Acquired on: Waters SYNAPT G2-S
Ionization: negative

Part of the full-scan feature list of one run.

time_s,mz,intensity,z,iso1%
833,289.936,2.3e2,-,-
833,137.900,1.6e2,-,-
833,728.692,1.2e2,-,-
837,356.830,2.3e3,1,25
837,424.816,1.8e3,1,12
837,278.853,8.1e2,-,-
837,427.856,6.5e2,-,-
837,407.814,5.5e2,-,-
837,556.815,5.1e2,-,-
837,463.767,4.6e2,-,-
837,595.698,4.6e2,-,-
837,236.928,4.3e2,-,-
837,531.757,4.2e2,-,-
837,395.779,4.1e2,-,-
837,146.931,4.0e2,-,-
837,482.811,3.7e2,-,-
837,388.801,3.4e2,-,-
837,650.756,3.4e2,-,-
837,152.923,3.1e2,-,-
837,461.770,2.9e2,-,-
837,506.774,2.6e2,-,-
837,776.619,2.3e2,-,-
837,197.914,2.3e2,-,-
837,592.729,2.3e2,-,-
837,348.790,2.0e2,-,-
837,673.739,2.0e2,-,-
837,153.921,1.9e2,-,-
837,673.674,1.2e2,-,-
841,240.904,9.7e2,-,-
841,428.793,5.9e2,-,-
841,161.926,5.3e2,-,-
841,375.841,4.1e2,-,-
841,618.778,3.1e2,-,-
841,452.811,2.7e2,-,-
841,395.865,2.3e2,-,-
841,631.710,2.2e2,-,-
841,358.809,1.4e2,-,-
841,387.831,1.4e2,-,-
845,624.800,4.0e2,-,-
845,507.806,3.4e2,-,-
845,439.889,3.0e2,-,-
845,151.897,2.8e2,-,-
845,527.814,2.6e2,-,-
845,423.813,2.3e2,-,-
845,248.909,2.2e2,-,-
845,392.846,1.9e2,-,-
845,429.832,1.8e2,-,-
845,477.834,1.4e2,-,-
845,579.805,1.2e2,-,-
849,244.882,3.4e2,-,-
849,430.781,2.6e2,-,-
849,340.866,1.6e2,-,-
854,323.854,7.2e2,-,-
857,331.859,2.4e2,-,-
857,430.770,1.9e2,-,-
857,565.807,1.7e2,-,-
857,493.799,1.4e2,-,-
857,556.743,1.3e2,-,-
860,245.859,4.4e2,-,-
860,414.763,2.4e2,-,-
860,445.837,1.6e2,-,-
860,237.871,1.6e2,-,-
865,381.836,3.1e2,-,-
865,506.765,2.3e2,-,-
865,449.822,1.8e2,-,-
869,452.921,4.1e2,-,-
869,339.917,2.2e2,-,-
873,349.850,2.6e2,-,-
873,534.838,1.9e2,-,-
877,475.836,6.6e2,-,-
